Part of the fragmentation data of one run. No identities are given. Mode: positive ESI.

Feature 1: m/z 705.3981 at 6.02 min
339.1824, 197 | 343.1779, 373 | 355.1793, 605 | 356.1827, 208 | 357.1962, 291 | 371.1738, 717 | 373.1913, 501 | 387.1705, 633 | 388.1773, 220 | 389.1866, 828 | 391.2008, 269 | 702.3717, 197 | 703.3848, 1000 | 705.3995, 985

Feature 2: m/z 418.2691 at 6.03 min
136.0507, 26 | 150.0671, 58 | 155.9879, 12 | 198.0387, 14 | 212.0537, 9 | 218.1352, 198 | 219.1416, 49 | 286.2033, 25 | 287.2070, 10 | 354.2682, 437 | 355.2716, 88 | 356.2755, 15 | 403.2449, 29 | 418.2687, 1000

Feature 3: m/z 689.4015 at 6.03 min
329.1627, 114 | 339.1828, 167 | 341.1980, 124 | 355.1773, 453 | 357.1585, 124 | 357.1934, 165 | 371.1737, 622 | 372.1795, 162 | 373.1913, 517 | 375.1704, 171 | 389.1831, 186 | 686.3751, 177 | 687.3901, 779 | 689.4024, 1000

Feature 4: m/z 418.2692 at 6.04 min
136.0504, 29 | 150.0672, 90 | 155.9880, 16 | 171.0130, 15 | 198.0385, 20 | 212.0561, 13 | 218.1353, 258 | 219.1411, 57 | 286.2027, 49 | 354.2680, 484 | 355.2711, 101 | 356.2747, 13 | 403.2444, 43 | 418.2688, 1000

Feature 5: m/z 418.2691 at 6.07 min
136.0501, 30 | 150.0670, 72 | 155.9881, 18 | 171.0134, 26 | 198.0381, 17 | 212.0555, 19 | 218.1356, 238 | 219.1411, 64 | 286.2011, 36 | 287.2080, 15 | 354.2677, 434 | 355.2712, 101 | 403.2451, 42 | 418.2689, 1000

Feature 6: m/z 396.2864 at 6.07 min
81.0399, 101 | 95.0579, 145 | 108.0216, 479 | 109.0748, 95 | 123.0922, 245 | 137.1093, 55 | 182.1351, 54 | 196.1517, 202 | 208.1525, 242 | 250.2023, 78 | 264.2196, 215 | 276.2205, 90 | 332.2853, 1000 | 333.2877, 187

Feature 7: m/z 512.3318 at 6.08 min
75.0132, 113 | 85.0719, 146 | 88.0104, 332 | 98.9567, 1000 | 106.0234, 298 | 154.9891, 742 | 173.0015, 432 | 185.9968, 187 | 210.0359, 176 | 306.3062, 123 | 324.3178, 113 | 327.3158, 383 | 402.2544, 160 | 425.2967, 316

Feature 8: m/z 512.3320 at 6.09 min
71.0546, 116 | 75.0137, 181 | 85.0722, 174 | 88.0105, 461 | 98.9568, 1000 | 106.0236, 299 | 154.9891, 640 | 173.0014, 488 | 185.9973, 156 | 210.0365, 116 | 327.3171, 320 | 402.2548, 409 | 407.2878, 105 | 425.2974, 206

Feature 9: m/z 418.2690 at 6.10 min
97.9784, 39 | 121.0759, 32 | 136.0512, 45 | 150.0647, 63 | 154.0467, 97 | 155.0491, 52 | 218.1349, 225 | 219.1396, 61 | 286.2016, 34 | 354.2680, 475 | 355.2712, 73 | 381.1957, 74 | 403.2453, 66 | 418.2685, 1000

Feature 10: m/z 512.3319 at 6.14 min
88.0109, 233 | 98.9568, 521 | 106.0230, 300 | 154.9892, 514 | 173.0017, 238 | 306.3088, 179 | 327.3159, 293 | 470.3484, 175 | 473.3613, 171 | 479.3523, 1000 | 479.8539, 608 | 480.3549, 202 | 481.3155, 175 | 489.3201, 215

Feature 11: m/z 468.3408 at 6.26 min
85.0720, 30 | 98.9569, 134 | 142.0036, 44 | 154.9891, 128 | 173.0018, 64 | 294.3039, 1000 | 295.3076, 200 | 312.3154, 275 | 313.3195, 52 | 327.3156, 58 | 392.2859, 73 | 425.2962, 56 | 448.3139, 54 | 466.3261, 89

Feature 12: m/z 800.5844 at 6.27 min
154.9888, 65 | 294.3039, 475 | 295.3073, 97 | 312.3160, 221 | 313.3184, 58 | 355.2162, 126 | 392.2863, 62 | 425.2969, 187 | 448.3138, 185 | 450.3281, 65 | 466.3245, 1000 | 467.3277, 303 | 468.3394, 301 | 469.3416, 91

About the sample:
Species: Sarcophyton glaucum
MS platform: maXis
Extract: dichloromethane-methanol (1:1)
Material: soft coral, dried
Method: C18 reverse phase, ESI positive, maXis
Setting: marine, 5-30 m depth
Data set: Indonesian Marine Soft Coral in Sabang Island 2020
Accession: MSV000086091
